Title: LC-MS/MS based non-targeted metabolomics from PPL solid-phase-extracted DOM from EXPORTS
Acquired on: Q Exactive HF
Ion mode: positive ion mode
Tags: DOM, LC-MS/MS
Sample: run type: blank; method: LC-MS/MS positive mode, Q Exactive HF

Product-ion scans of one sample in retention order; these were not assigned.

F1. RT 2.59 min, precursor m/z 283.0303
large (> 33 %) at m/z 268.977, 217.948.
medium (8–33 %) at m/z 89.060, 266.998, 223.891, 222.272, 104.995.
small (≤ 8 %) at m/z 106.900, 89.027.

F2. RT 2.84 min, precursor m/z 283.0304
large (> 33 %) at m/z 268.977.
medium (8–33 %) at m/z 266.998, 89.060, 69.209, 65.175, 83.637, 73.603, 84.536, 92.765, 155.341.

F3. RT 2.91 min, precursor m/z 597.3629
large (> 33 %) at m/z 74.097.
medium (8–33 %) at m/z 444.315, 371.227.
small (≤ 8 %) at m/z 316.945, 224.001, 464.400, 206.848.

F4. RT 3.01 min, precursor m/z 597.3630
large (> 33 %) at m/z 74.097.
medium (8–33 %) at m/z 216.762, 371.229, 444.318.
small (≤ 8 %) at m/z 303.335, 57.071, 89.060, 205.234, 141.980, 73.892.

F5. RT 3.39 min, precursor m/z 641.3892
large (> 33 %) at m/z 74.097.
medium (8–33 %) at m/z 217.955, 415.255, 488.341.
small (≤ 8 %) at m/z 375.760, 417.108, 498.149, 120.996.

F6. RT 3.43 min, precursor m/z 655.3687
large (> 33 %) at m/z 74.097.
medium (8–33 %) at m/z 502.323, 224.006.
small (≤ 8 %) at m/z 322.296.

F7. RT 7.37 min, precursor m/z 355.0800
large (> 33 %) at m/z 91.058, 285.009, 73.047, 242.955, 355.078.
medium (8–33 %) at m/z 198.965, 268.978, 114.074, 308.896.

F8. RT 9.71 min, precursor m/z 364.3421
large (> 33 %) at m/z 74.097.
medium (8–33 %) at m/z 57.071, 221.766.
small (≤ 8 %) at m/z 118.943, 85.888.

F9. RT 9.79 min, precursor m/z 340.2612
large (> 33 %) at m/z 74.097, 98.985.
medium (8–33 %) at m/z 57.071.
small (≤ 8 %) at m/z 155.047.

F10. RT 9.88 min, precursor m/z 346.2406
large (> 33 %) at m/z 331.217.
medium (8–33 %) at m/z 346.236, 74.097.
small (≤ 8 %) at m/z 331.263, 316.192, 303.324, 190.240, 66.907.

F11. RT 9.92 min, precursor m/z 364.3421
large (> 33 %) at m/z 74.097.
medium (8–33 %) at m/z 57.071.

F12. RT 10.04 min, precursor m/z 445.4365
large (> 33 %) at m/z 74.097, 91.058.
medium (8–33 %) at m/z 73.048, 359.030, 167.055, 225.043, 342.993.
small (≤ 8 %) at m/z 152.915, 57.071, 86.906.
